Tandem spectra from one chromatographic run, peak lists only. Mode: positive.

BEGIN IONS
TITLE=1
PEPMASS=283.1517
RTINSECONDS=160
102.0648 9
121.0264 8
121.1017 7
123.0406 51
141.0493 12
145.1021 8
159.0768 6
160.0615 9
172.1321 10
183.1028 13
187.0683 8
222.0985 6
225.1101 26
226.1178 6
259.0832 7
264.1412 6
265.0437 6
265.1441 19
267.1210 15
267.1715 15
281.1339 12
283.1512 100
END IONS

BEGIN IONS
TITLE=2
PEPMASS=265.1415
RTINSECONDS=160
79.0523 3
85.0531 5
99.0451 5
127.1094 3
152.0561 3
154.0657 3
176.0714 3
177.0696 5
178.0566 3
184.0725 3
185.0638 3
186.0985 3
204.0892 4
208.9574 4
214.0505 3
219.1419 4
219.1704 3
231.1420 4
239.0370 3
249.1123 6
263.1252 3
265.1411 100
END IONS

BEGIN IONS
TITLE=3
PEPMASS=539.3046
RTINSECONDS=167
137.0596 3
179.0677 1
181.0493 11
197.0791 2
198.0822 1
199.0742 1
266.1397 1
267.1574 8
268.1648 2
292.1195 1
293.1421 2
295.1582 2
309.1708 1
325.0936 1
343.1028 3
345.1683 1
397.1534 1
449.2687 1
466.1483 1
537.2553 2
537.2974 3
539.3021 100
END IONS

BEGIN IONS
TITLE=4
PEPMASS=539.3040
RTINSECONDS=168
137.0589 10
167.1091 2
181.0503 8
182.0526 4
189.0924 2
197.0464 2
199.0595 2
267.1559 9
268.1624 3
285.1250 3
293.1364 3
295.1378 3
319.1035 2
325.1930 2
327.1603 11
343.1044 2
345.1735 2
346.1656 3
412.1675 2
537.2592 3
537.2996 3
539.3054 100
END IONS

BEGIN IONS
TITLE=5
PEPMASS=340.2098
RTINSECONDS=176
80.0525 11
81.0322 11
89.0579 100
102.0672 29
124.0779 16
133.0849 88
135.0697 18
146.0938 13
155.0972 47
159.0835 10
162.0696 15
165.0903 16
167.0734 10
177.1082 14
192.0219 19
200.1294 11
218.1370 10
221.1375 26
225.9480 11
322.1667 16
338.1667 13
340.2118 22
END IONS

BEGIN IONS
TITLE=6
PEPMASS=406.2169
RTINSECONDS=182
87.0396 1
89.0586 6
131.0749 1
133.0852 3
144.0760 7
166.0907 4
177.1140 3
181.0486 1
188.1068 3
210.1191 3
223.1308 1
227.1263 1
235.1292 2
291.1316 1
313.1124 1
381.6975 1
395.2251 3
395.7230 2
403.2124 1
403.7087 6
404.2189 4
406.2181 100
END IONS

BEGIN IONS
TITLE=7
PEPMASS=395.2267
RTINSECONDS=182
89.0583 100
102.0634 12
103.0375 8
111.0713 9
133.0851 56
144.0751 41
155.0982 24
166.0895 63
167.1014 8
177.1122 56
178.1172 9
188.1034 29
195.1059 7
210.1176 19
221.1406 25
232.1279 7
235.1296 7
262.1570 29
384.2328 10
393.1966 18
393.2287 16
395.2285 27
END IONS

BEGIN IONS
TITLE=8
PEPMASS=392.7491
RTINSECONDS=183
80.0539 19
89.0585 83
90.0556 7
109.0959 7
124.0796 15
133.0862 100
144.0776 68
146.0942 10
155.0997 28
166.0900 19
177.0574 10
177.1096 74
188.1031 28
199.1252 28
207.1427 8
221.1398 30
243.1464 10
262.1565 18
265.1637 21
390.1974 11
391.1817 25
391.2011 20
END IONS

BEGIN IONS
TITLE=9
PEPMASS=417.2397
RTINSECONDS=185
80.0530 11
86.0949 18
89.0591 100
114.0537 8
133.0842 53
143.1140 5
144.0756 53
155.1013 9
166.0884 49
167.0684 9
177.1107 40
188.1023 40
199.0615 5
199.1258 10
210.1155 24
221.1386 10
232.1276 9
243.1529 6
254.1417 6
256.1655 5
265.1675 10
284.1536 5
END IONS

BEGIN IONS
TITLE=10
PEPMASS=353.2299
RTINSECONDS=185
109.0639 3
126.1013 3
135.0820 4
137.0579 5
149.0945 5
165.1281 4
177.1134 5
181.0489 7
181.1197 4
190.1203 4
207.0990 4
239.0009 4
239.1178 4
267.0904 3
299.0079 4
317.1841 3
335.2184 10
336.2239 6
337.0951 4
351.1783 32
351.2188 16
353.2301 100
END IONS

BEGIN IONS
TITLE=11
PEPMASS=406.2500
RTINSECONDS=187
89.0588 100
102.0640 27
124.0798 24
133.0869 67
137.0589 9
165.0917 12
177.1121 45
192.0832 10
195.0982 11
198.1156 11
209.1157 11
221.1353 16
226.0357 10
232.1348 9
253.0726 10
291.1980 11
389.1998 15
391.2180 10
398.1998 9
403.8587 9
404.1764 13
406.2508 19
END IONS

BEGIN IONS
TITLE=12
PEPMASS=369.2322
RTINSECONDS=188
80.0530 2
89.0585 19
102.0714 4
124.0802 11
131.0707 4
133.0851 31
134.0871 3
146.0925 3
155.0993 8
177.1140 12
199.1281 3
210.0870 3
219.1222 3
221.1224 4
229.0745 3
309.1722 3
310.1716 4
349.2022 4
351.1106 3
351.1770 4
353.2557 3
367.2087 100
END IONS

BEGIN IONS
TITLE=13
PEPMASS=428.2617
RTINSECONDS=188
80.0529 14
87.0425 6
89.0590 82
90.0625 6
102.0665 19
111.0755 3
124.0808 14
131.0684 5
133.0854 100
146.0940 14
155.0977 35
168.1044 4
175.0975 4
177.1115 63
199.1244 24
221.1389 18
239.1492 3
243.1507 7
265.1629 4
349.1655 3
426.2701 4
428.2664 3
END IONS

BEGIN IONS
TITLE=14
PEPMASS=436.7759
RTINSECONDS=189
89.0584 100
90.0610 7
133.0842 84
144.0759 26
155.0971 31
166.0894 32
175.0934 13
177.1121 59
188.1052 20
199.1257 25
210.1181 11
210.1441 7
221.1396 34
229.1261 7
232.1295 14
250.1406 8
254.1382 13
309.1933 8
417.7462 7
428.2565 8
428.7609 14
435.2384 42
END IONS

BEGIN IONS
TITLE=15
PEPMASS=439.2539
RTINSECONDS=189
80.0540 6
89.0578 100
124.0807 8
133.0851 64
144.0772 12
166.0902 33
177.1110 27
183.0994 6
188.1029 37
199.1260 15
210.1162 9
221.1390 8
232.1295 10
265.1634 17
283.1747 6
315.1145 6
373.2002 6
421.2371 6
428.2625 6
437.2186 20
437.2507 50
439.2566 20
END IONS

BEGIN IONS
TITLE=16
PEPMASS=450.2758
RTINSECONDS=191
80.0552 11
87.0433 5
89.0586 82
90.0631 6
102.0664 23
124.0815 14
133.0856 100
134.0895 7
146.0930 7
155.0991 47
164.1055 6
168.1062 8
175.0942 5
177.1127 64
178.1176 6
190.1224 5
199.1237 14
221.1378 21
243.1497 6
265.1631 7
439.2554 4
447.7299 4
END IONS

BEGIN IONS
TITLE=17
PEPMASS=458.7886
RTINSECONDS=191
87.0450 9
89.0580 100
111.0740 10
124.0784 7
133.0847 74
134.0903 7
144.0776 26
155.0983 22
166.0904 34
177.1122 58
188.1050 27
199.1264 17
210.1174 20
221.1403 25
232.1253 8
243.1531 8
428.2613 7
450.2775 10
450.7711 7
456.2462 10
457.1492 10
457.2340 13
END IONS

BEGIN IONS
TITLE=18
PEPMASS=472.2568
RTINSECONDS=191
89.0585 12
123.0799 2
133.0833 8
137.0596 2
144.0745 5
151.0914 1
166.0887 13
175.1003 2
177.1091 4
188.1011 12
210.1202 3
232.1293 6
254.1421 3
277.0952 3
329.1534 2
461.2654 8
461.7627 3
462.2661 2
469.2477 16
469.7554 10
470.2538 4
472.2562 100
END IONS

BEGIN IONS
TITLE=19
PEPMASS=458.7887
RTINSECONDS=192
89.0587 100
90.0628 17
102.0702 9
103.0376 9
133.0856 73
134.0898 11
144.0775 25
155.0970 9
163.1107 8
166.0911 27
177.1088 39
188.1002 26
199.1281 9
210.1144 23
221.1356 29
232.1285 12
254.1433 11
265.1621 7
306.0967 10
402.2736 8
457.1573 16
457.2272 11
END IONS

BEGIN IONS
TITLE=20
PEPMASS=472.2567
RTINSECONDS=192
89.0430 4
89.0584 15
130.0539 4
166.0861 4
188.1027 10
210.1161 5
232.1297 5
243.1206 4
254.1505 5
255.0340 3
276.1527 4
277.1546 4
417.2363 4
438.1874 3
449.2737 4
451.2261 3
461.2643 12
465.2525 4
469.2499 23
469.7498 14
470.2708 9
472.2579 100
END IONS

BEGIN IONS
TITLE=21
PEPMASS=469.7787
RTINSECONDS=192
83.0836 9
89.0575 34
133.0854 41
166.0881 41
177.1115 25
188.1001 17
221.1401 11
232.1309 16
237.1167 11
251.1273 16
254.1445 19
263.1260 12
265.1699 13
295.6922 9
409.2231 10
447.2335 14
449.2521 13
458.7792 12
461.2672 21
467.1852 12
467.2627 100
468.2631 17
END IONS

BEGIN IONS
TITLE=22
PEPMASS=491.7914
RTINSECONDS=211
89.0594 78
133.0858 100
137.0955 80
156.9877 57
171.1074 74
177.1104 58
190.0941 58
212.1307 63
221.1375 55
249.1469 57
250.1255 57
252.0827 57
273.1408 86
303.0989 62
306.1599 57
313.2089 88
337.1379 54
453.2885 60
477.2723 60
482.2643 63
489.0232 65
489.2610 72
END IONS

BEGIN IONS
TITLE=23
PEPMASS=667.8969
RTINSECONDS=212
89.0599 18
133.0856 26
175.1225 13
221.1407 20
225.0261 14
235.0591 14
243.1468 18
254.1418 19
309.2058 14
351.2168 28
401.0996 14
495.1867 26
507.2737 15
550.6272 14
570.1750 15
657.4098 14
658.2335 19
659.8809 29
662.4203 14
665.3447 19
665.4086 14
667.8967 100
END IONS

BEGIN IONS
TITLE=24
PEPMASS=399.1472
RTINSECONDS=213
83.0471 19
107.0470 14
147.1181 17
155.1081 19
195.0947 14
210.1184 17
211.1566 15
212.9940 13
226.1163 16
237.0608 13
311.1682 20
312.1733 17
321.1454 13
325.9824 18
341.1471 20
343.1630 15
347.0114 15
349.2011 13
369.1359 15
373.1674 16
397.1906 26
399.1473 100
END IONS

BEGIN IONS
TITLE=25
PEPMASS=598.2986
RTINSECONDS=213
125.0027 7
166.0683 2
184.0733 100
185.0796 7
229.0759 2
328.1880 2
595.3594 22
596.3339 10
596.3694 8
598.3002 60
END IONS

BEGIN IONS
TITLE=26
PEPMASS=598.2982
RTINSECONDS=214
125.0009 4
167.0647 2
181.0839 2
184.0418 4
184.0728 100
185.0757 6
186.0743 3
223.0314 2
299.1302 2
323.1836 2
335.1790 2
595.3578 22
596.3435 9
598.3002 64
END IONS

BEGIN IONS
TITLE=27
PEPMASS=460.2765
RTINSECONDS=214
80.0535 7
87.0430 21
89.0583 58
97.0634 7
102.0661 14
111.0735 8
124.0814 42
125.0928 6
133.0852 100
146.0938 21
155.0974 23
166.0878 8
173.0942 7
177.1105 36
188.1041 12
189.0520 8
194.1001 7
199.1246 12
221.1390 14
239.1483 6
349.1742 7
402.2384 6
END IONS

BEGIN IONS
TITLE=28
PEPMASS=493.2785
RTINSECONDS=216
80.0530 7
89.0596 28
133.0866 11
147.0954 6
153.0949 5
155.0936 5
166.0904 8
167.1008 6
171.0982 5
177.1145 14
188.1012 10
206.1311 5
210.1138 6
265.1582 5
276.1575 5
309.1888 6
475.2620 6
490.2470 10
490.2717 12
490.7655 18
491.2512 23
493.2794 100
END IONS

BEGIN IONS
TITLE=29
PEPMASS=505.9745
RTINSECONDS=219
80.0535 17
87.0431 31
89.0588 77
90.0605 9
102.0674 42
111.0753 13
124.0808 39
131.0707 10
133.0843 80
146.0950 19
155.0990 47
166.0849 9
168.1060 15
177.1114 100
178.1158 9
199.1239 29
210.1143 18
221.1376 36
265.1487 13
265.1642 14
469.3491 9
503.2947 14
END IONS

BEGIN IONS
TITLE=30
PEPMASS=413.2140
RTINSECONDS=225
79.0510 8
93.0708 8
107.0874 7
113.0951 10
149.1199 9
150.0974 8
150.1382 8
163.0140 9
165.1198 9
171.1011 10
181.1177 9
185.1000 8
193.0561 10
195.0921 10
211.0918 27
245.1404 15
247.0630 8
291.1255 12
340.1308 9
379.2448 15
411.2665 12
413.2145 100
END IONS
